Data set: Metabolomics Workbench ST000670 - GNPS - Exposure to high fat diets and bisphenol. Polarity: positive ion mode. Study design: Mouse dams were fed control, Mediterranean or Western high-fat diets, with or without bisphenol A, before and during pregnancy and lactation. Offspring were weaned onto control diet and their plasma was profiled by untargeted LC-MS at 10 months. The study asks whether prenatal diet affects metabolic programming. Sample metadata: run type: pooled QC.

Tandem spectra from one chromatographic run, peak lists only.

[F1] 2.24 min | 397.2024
ProductMz = 119.084,133.086,135.084,151.096,177.112,195.122,197.132,198.128,288.244,289.289,296.196,313.207,314.208,331.215,332.218,352.324,355.232,356.218,374.227,374.261,376.117,377.324,377.380,394.352
Relative = 0.098,0.082,0.027,0.059,0.129,1.000,0.031,0.021,0.021,0.023,0.101,0.106,0.187,0.130,0.271,0.085,0.026,0.035,0.056,0.024,0.059,0.966,0.024,0.552

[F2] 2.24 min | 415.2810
ProductMz = 119.085,195.123,295.195,313.204,314.208,327.226,331.215,332.217,345.228,349.229,355.215,355.246,373.224,373.256,374.224,374.283,377.325,394.353,397.199,415.280
Relative = 0.034,0.065,0.213,0.873,0.092,0.039,1.000,0.156,0.029,0.037,0.161,0.062,0.219,0.080,0.028,0.031,0.136,0.132,0.062,0.990

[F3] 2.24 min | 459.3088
ProductMz = 279.217,295.184,301.209,313.204,314.211,331.214,332.230,333.249,334.212,336.217,345.230,354.236,355.217,355.254,357.283,373.224,373.263,375.256,375.297,377.263,377.321,394.353,415.238,415.280,415.319,417.273,417.306,459.304
Relative = 0.025,0.039,0.032,0.698,0.057,1.000,0.046,0.267,0.024,0.024,0.025,0.023,0.113,0.050,0.030,0.111,0.090,0.085,0.054,0.023,0.040,0.020,0.027,0.608,0.077,0.027,0.166,0.422

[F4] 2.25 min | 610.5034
ProductMz = 124.999,184.073,277.215,279.230,341.303,403.355,506.355,524.368,557.454,575.464,593.474,610.499
Relative = 0.052,1.000,0.026,0.112,0.022,0.052,0.044,0.278,0.102,0.220,0.176,0.055

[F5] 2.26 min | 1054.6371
ProductMz = 184.072,459.274,524.368,546.354,672.419,672.518,721.502,1054.629
Relative = 0.078,0.034,1.000,0.024,0.021,0.208,0.567,0.214

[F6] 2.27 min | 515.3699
ProductMz = 207.177,247.164,265.177,273.178,281.250,291.192,333.296,350.330,389.349,395.236,395.332,403.356,413.341,413.365,413.378,423.282,431.078,431.355,449.363,449.388,455.273,462.404,466.332,466.376,466.397,473.215,498.420,515.368
Relative = 0.019,0.156,0.296,0.099,0.017,0.079,0.194,0.058,0.052,0.039,0.089,0.086,0.127,0.030,0.050,0.051,0.020,0.132,0.153,0.052,0.021,0.049,0.131,0.018,0.081,0.029,0.070,1.000

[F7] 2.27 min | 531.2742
ProductMz = 119.085,133.065,135.080,235.147,237.163,243.099,247.164,263.126,265.176,273.181,307.117,397.201,411.184,449.365,452.415,472.297,515.367,529.611,531.271
Relative = 0.694,0.137,0.015,0.022,0.019,0.021,0.023,0.062,0.051,0.040,0.045,0.059,0.081,0.032,0.016,0.100,0.193,0.017,1.000

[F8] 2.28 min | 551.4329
ProductMz = 119.085,146.982,313.203,331.215,341.305,487.277,534.290,546.352,551.429
Relative = 0.028,0.092,0.033,0.037,0.333,0.678,0.098,1.000,0.053

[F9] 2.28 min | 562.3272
ProductMz = 86.096,133.064,162.955,237.164,313.204,331.215,341.304,400.201,461.183,487.277,503.254,534.288,545.311,545.414,546.353,551.240,551.361,551.432,551.454,551.465,560.531,562.327
Relative = 0.006,0.007,0.037,0.006,0.027,0.048,0.060,0.006,0.011,0.114,0.188,0.070,0.027,0.027,0.261,0.016,0.006,0.033,0.006,0.009,0.014,1.000

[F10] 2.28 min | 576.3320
ProductMz = 88.113,119.085,133.064,135.082,162.957,217.122,235.148,243.099,263.127,307.115,341.302,397.200,411.180,487.276,503.253,531.273,534.287,546.353,558.466,562.324,574.496,576.330
Relative = 0.018,0.294,0.057,0.013,0.016,0.013,0.017,0.019,0.082,0.027,0.013,0.103,0.044,0.039,0.133,0.514,0.026,0.068,0.023,0.603,0.013,1.000

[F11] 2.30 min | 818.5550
ProductMz = 377.195,395.209,415.246,477.226,503.246,546.348,562.315,573.416,591.425,617.187,628.494,633.437,651.424,651.452,677.236,677.481,693.458,693.563,694.275,818.558
Relative = 0.021,0.025,0.031,0.019,0.023,0.036,0.030,0.185,0.083,0.050,0.145,0.468,0.019,0.056,0.023,0.657,0.915,0.034,0.023,1.000

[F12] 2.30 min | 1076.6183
ProductMz = 477.236,487.292,506.287,546.352,547.349,573.419,617.178,628.494,633.436,651.442,677.475,677.526,693.455,759.488,818.557,818.628,1076.620
Relative = 0.051,0.027,0.021,0.682,0.040,0.095,0.061,0.063,0.076,0.024,0.270,0.034,0.423,0.039,1.000,0.032,0.224

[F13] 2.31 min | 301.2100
ProductMz = 62.060,132.930,180.975,218.066,241.027,248.206,255.108,258.141,266.178,283.163,283.177,301.212
Relative = 0.039,0.029,0.017,0.018,0.038,0.039,0.148,0.020,0.061,0.062,0.021,1.000

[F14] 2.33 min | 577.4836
ProductMz = 119.085,120.087,124.998,184.073,185.076,342.309,398.201,507.363,525.372,532.276,559.471,577.481
Relative = 0.064,0.030,0.025,0.561,0.127,0.045,0.023,0.186,1.000,0.160,0.100,0.286

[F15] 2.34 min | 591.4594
ProductMz = 59.063,133.086,177.112,327.202,339.253,371.228,526.376,556.440,567.448,574.459,584.473,591.453
Relative = 0.031,0.043,0.056,0.022,0.036,0.382,0.053,0.029,0.058,0.049,1.000,0.662

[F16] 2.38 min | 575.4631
ProductMz = 119.084,184.071,220.125,235.148,277.224,279.231,283.172,285.287,310.312,331.148,341.306,389.344,403.356,419.361,461.361,463.343,464.317,465.225,475.381,482.328,482.362,482.394,482.414,539.450,546.353,557.458,558.467,575.467
Relative = 0.035,0.062,0.042,0.099,0.038,0.032,0.058,0.034,0.050,0.164,0.886,0.038,0.060,0.032,0.057,0.034,0.030,0.066,0.029,0.348,0.070,0.090,0.046,0.060,0.062,0.507,0.027,1.000

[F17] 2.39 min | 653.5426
ProductMz = 59.062,184.074,259.172,311.270,389.336,403.360,425.370,427.317,475.379,477.370,487.290,524.370,525.378,539.456,546.357,557.430,557.459,573.442,575.248,575.389,575.469,580.236,593.405,594.328,600.443,635.418,636.296,653.547
Relative = 0.158,0.033,0.010,0.009,0.010,0.014,0.011,0.011,0.045,0.021,0.021,0.040,0.063,0.020,0.034,0.010,0.054,0.013,0.016,0.095,0.115,0.023,0.013,0.010,0.013,0.014,0.059,1.000

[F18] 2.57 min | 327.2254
ProductMz = 53.042,88.111,127.087,152.056,153.067,153.072,155.082,215.024,226.111,228.093,233.036,251.048,310.177,310.238,327.224
Relative = 0.024,0.060,0.014,0.011,0.031,0.029,0.063,0.037,0.049,0.016,0.116,0.017,0.029,0.080,1.000

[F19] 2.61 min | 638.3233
ProductMz = 337.023,338.028,393.085,394.089,469.118,470.121,525.180,526.183,581.243,582.246,621.308
Relative = 0.124,0.024,0.099,0.038,0.055,0.025,0.231,0.201,0.499,1.000,0.066

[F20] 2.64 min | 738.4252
ProductMz = 101.108,102.092,102.129,525.179,581.242,637.304,638.312,659.291,695.357,735.271,736.263,738.422
Relative = 0.010,0.038,0.229,0.026,0.123,0.309,0.009,0.031,0.264,0.012,0.008,1.000

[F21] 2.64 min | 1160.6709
ProductMz = 524.370,581.244,637.305,659.286,738.418,1160.667
Relative = 1.000,0.068,0.133,0.023,0.264,0.186

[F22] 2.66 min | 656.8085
ProductMz = 525.178,526.181,527.185,531.272,581.241,582.245,583.248,584.250,619.487,637.304,638.308,639.311,640.314,654.330
Relative = 0.030,0.035,0.082,0.021,0.121,0.103,0.363,0.121,0.131,0.374,0.083,1.000,0.427,0.046

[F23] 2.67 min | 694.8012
ProductMz = 59.063,337.028,338.029,339.027,393.085,394.089,395.090,471.119,525.176,526.180,527.186,528.187,579.533,581.239,582.245,583.249,584.250,634.434,637.303,638.307,639.309,640.314,654.331,656.338,656.809,657.314,659.284,660.286
Relative = 0.504,0.075,0.043,0.046,0.054,0.066,0.070,0.041,0.137,0.125,0.272,0.115,0.107,0.643,0.267,0.865,0.321,0.049,1.000,0.172,0.746,0.534,0.039,0.032,0.047,0.036,0.875,0.151

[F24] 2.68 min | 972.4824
ProductMz = 581.241,582.245,637.302,638.310,654.329,655.335,972.480
Relative = 0.151,0.026,1.000,0.265,0.357,0.078,0.235

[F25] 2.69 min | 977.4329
ProductMz = 525.179,581.242,582.244,637.303,638.307,639.307,654.330,659.286,660.288,972.478,972.984,977.435
Relative = 0.043,0.303,0.057,0.916,0.213,0.023,0.022,1.000,0.171,0.039,0.029,0.213

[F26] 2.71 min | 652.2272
ProductMz = 184.073,579.231,581.240,635.291,637.313
Relative = 0.065,0.064,0.027,1.000,0.066

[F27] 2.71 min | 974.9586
ProductMz = 581.243,582.247,635.287,637.306,638.309,639.310,640.315,654.332,655.335,659.288,660.292,974.963
Relative = 0.108,0.024,0.027,1.000,0.239,0.078,0.034,0.195,0.050,0.655,0.107,0.340

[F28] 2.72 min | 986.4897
ProductMz = 581.244,637.306,638.310,654.332,655.335,659.288,660.289,675.262,682.364,683.368,974.961,975.464,986.500
Relative = 0.124,1.000,0.169,0.213,0.039,0.180,0.042,0.022,0.952,0.143,0.316,0.188,0.060

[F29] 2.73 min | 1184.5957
ProductMz = 119.086,397.202,411.181,531.276,548.302,637.307,654.334,974.963,1184.603
Relative = 0.021,0.041,0.021,1.000,0.076,0.137,0.053,0.028,0.470

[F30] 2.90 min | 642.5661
ProductMz = 133.085,177.111,245.227,263.236,281.247,299.258,299.293,317.268,326.304,337.237,343.323,362.230,415.254,522.376,531.274,532.275,560.360,561.225,579.495,597.512,617.470,618.182,618.375,618.476,625.270,625.485,640.533,642.565
Relative = 0.035,0.020,0.049,0.075,0.173,0.228,0.020,0.215,0.021,0.019,0.014,0.020,0.021,0.014,0.075,0.017,0.025,0.019,0.045,0.023,0.017,0.019,0.379,0.348,0.020,0.225,0.014,1.000

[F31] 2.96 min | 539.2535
ProductMz = 104.107,107.051,131.047,131.085,141.068,144.057,145.064,159.080,175.015,184.073,185.076,231.076,253.121,355.318,387.253,391.352,392.358,451.236,482.167,483.194,503.407,504.413,520.362,520.379,521.376,521.415,522.420,539.255
Relative = 0.014,0.041,0.014,0.055,0.018,0.017,0.017,0.447,0.082,0.187,0.037,0.105,0.055,0.027,0.015,0.015,0.021,0.014,0.019,0.178,0.039,0.033,0.027,0.065,0.033,0.154,0.172,1.000

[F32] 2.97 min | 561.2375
ProductMz = 159.079,175.013,184.074,231.077,483.192,502.301,504.413,521.380,522.424,525.455,538.382,539.254,539.334,539.389,543.476,561.236
Relative = 0.035,0.011,0.011,0.007,0.043,0.018,0.013,0.017,0.044,0.008,0.056,0.211,0.007,0.130,0.034,1.000

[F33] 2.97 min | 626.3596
ProductMz = 88.113,167.069,433.367,539.259,539.385,561.128,561.237,561.277,561.363,561.382,561.405,561.488,563.525,573.483,591.501,609.394,626.359
Relative = 0.197,0.017,0.095,0.029,0.010,0.040,0.302,0.007,0.011,0.011,0.015,0.060,0.008,0.013,0.006,0.059,1.000

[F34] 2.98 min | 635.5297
ProductMz = 59.063,355.216,373.225,391.233,433.367,532.276,539.258,553.253,561.231,591.375,609.403,618.184,626.359,626.483,633.398,635.535
Relative = 0.078,0.066,0.200,0.032,0.126,0.031,0.024,0.194,0.041,0.021,0.044,0.022,1.000,0.043,0.028,0.415

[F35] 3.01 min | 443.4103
ProductMz = 67.057,147.122,175.148,189.167,250.970,265.260,292.983,341.238,357.010,359.249,371.363,379.229,379.281,407.386,425.399,426.316,426.362
Relative = 0.022,0.026,0.040,0.022,0.041,0.021,0.022,0.050,0.033,0.051,0.050,0.025,1.000,0.160,0.038,0.040,0.067

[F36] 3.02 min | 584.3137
ProductMz = 159.079,185.098,231.077,253.121,253.135,355.065,371.110,373.097,483.188,526.377,536.279,536.405,539.255,549.457,567.459,584.313
Relative = 0.156,0.022,0.051,0.025,0.020,0.027,0.031,0.082,0.082,0.021,0.038,1.000,0.521,0.023,0.102,0.542

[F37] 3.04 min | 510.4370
ProductMz = 89.060,104.108,133.084,177.110,184.072,221.137,265.173,283.175,299.299,311.291,311.313,399.234,400.375,400.405,405.378,433.408,443.383,444.325,444.353,444.377,461.391,478.330,479.408,493.410,496.338,496.374,496.414,510.434
Relative = 0.083,0.082,0.110,0.063,0.235,0.018,0.020,0.150,0.021,0.084,0.032,0.024,0.143,0.037,0.018,0.019,0.026,0.038,0.019,0.086,0.062,0.053,0.020,0.602,0.460,0.034,0.058,1.000

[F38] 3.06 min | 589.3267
ProductMz = 59.063,263.128,371.099,397.198,411.178,531.274,576.333,582.206,582.249,582.467,582.504,589.327
Relative = 0.461,0.020,0.018,0.033,0.027,0.225,0.083,0.073,0.014,0.011,0.019,1.000

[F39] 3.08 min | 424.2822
ProductMz = 149.023,178.122,195.120,220.163,221.182,236.163,236.180,239.149,250.177,251.084,252.135,266.151,266.173,269.136,279.158,279.181,284.300,310.142,341.238,359.254,362.298,383.303,383.334,391.285,391.348,406.294,408.243,408.307
Relative = 0.395,0.058,0.114,0.065,0.049,0.178,0.050,0.377,1.000,0.052,0.164,0.089,0.427,0.054,0.091,0.073,0.092,0.077,0.155,0.083,0.197,0.064,0.370,0.310,0.086,0.237,0.088,0.552

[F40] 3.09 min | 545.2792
ProductMz = 149.024,165.032,167.032,183.041,229.002,321.243,361.098,379.109,391.282,401.336,431.384,435.169,436.341,545.280
Relative = 0.026,0.056,0.024,0.201,0.373,0.035,0.023,0.108,0.044,0.029,0.077,1.000,0.069,0.351

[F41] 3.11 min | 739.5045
ProductMz = 219.174,303.166,337.022,393.085,521.328,525.178,581.241,630.397,637.305,637.382,654.332,654.523,679.412,679.491,697.350,739.497
Relative = 0.029,0.018,0.017,0.018,0.034,0.061,0.284,0.019,0.529,0.013,0.084,0.012,0.012,0.014,0.013,1.000

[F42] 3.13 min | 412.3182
ProductMz = 59.052,89.059,107.069,149.024,167.034,209.080,275.258,279.162,283.145,329.251,330.249,352.313,377.366,391.286,391.339,391.360,395.266,395.296,412.323
Relative = 0.022,0.025,0.042,1.000,0.089,0.046,0.261,0.049,0.025,0.061,0.068,0.021,0.022,0.307,0.022,0.044,0.082,0.094,0.134

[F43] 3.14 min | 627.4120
ProductMz = 165.091,219.174,429.374,431.387,432.397,433.399,434.399,597.451,607.423,624.446,624.510,627.413
Relative = 0.320,0.210,0.024,1.000,0.024,0.027,0.026,0.033,0.119,0.496,0.033,0.218

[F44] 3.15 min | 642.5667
ProductMz = 166.098,219.174,263.237,299.258,317.267,361.232,362.234,431.392,433.390,434.395,567.409,568.392,589.510,607.417,607.481,610.398,610.450,624.450,624.462,624.501,625.482,625.554,627.271,627.305,627.399,627.444,627.520,642.564
Relative = 0.074,0.418,0.121,0.224,0.145,0.321,0.285,0.489,0.074,0.105,0.085,0.092,0.054,0.091,0.099,0.073,0.077,0.235,0.063,0.063,0.067,0.100,0.056,0.122,0.397,1.000,0.160,0.686

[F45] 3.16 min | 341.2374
ProductMz = 59.063,310.215,323.220,327.078,327.288,329.105,329.153,329.197,329.241,329.296,341.235
Relative = 0.024,0.037,0.056,0.104,0.212,0.038,0.028,0.047,1.000,0.057,0.300

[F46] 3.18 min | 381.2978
ProductMz = 341.239,367.282,369.288,369.342,381.296
Relative = 0.036,0.840,1.000,0.020,0.496

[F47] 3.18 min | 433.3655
ProductMz = 299.259,341.243,367.280,367.301,369.289,373.287,381.249,381.301,409.299,416.209,433.365
Relative = 0.091,0.070,0.803,0.058,0.897,0.152,0.118,0.706,0.031,0.123,1.000

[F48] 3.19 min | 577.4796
ProductMz = 137.138,184.074,279.229,295.241,323.271,341.245,391.364,405.373,417.365,419.369,419.391,449.272,449.365,463.384,466.290,466.383,466.406,477.393,517.353,517.415,523.443,532.282,535.372,541.458,552.399,552.468,559.468,577.480
Relative = 0.029,0.238,0.039,0.073,0.030,0.025,0.033,0.113,0.028,0.034,0.081,0.055,0.135,0.038,0.027,0.050,0.047,0.027,0.050,0.031,0.041,0.025,0.038,0.070,0.502,0.055,0.662,1.000

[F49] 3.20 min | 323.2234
ProductMz = 56.967,56.973,71.956,157.057,203.092,229.108,323.226
Relative = 0.160,0.076,0.069,0.025,0.058,0.122,1.000

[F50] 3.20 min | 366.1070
ProductMz = 101.059,138.030,271.151,281.189,323.205,323.226,324.138,341.237,359.244
Relative = 0.029,0.034,0.024,0.090,0.058,0.071,0.039,1.000,0.983

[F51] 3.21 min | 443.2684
ProductMz = 301.142,309.210,323.225,327.219,341.238,345.232,353.313,359.246,360.244,383.248,383.278,401.256,401.285,413.266,413.298,413.328,443.268
Relative = 0.090,0.120,0.143,0.323,0.907,0.285,0.025,0.473,0.025,0.227,0.041,0.162,0.040,1.000,0.043,0.032,0.569
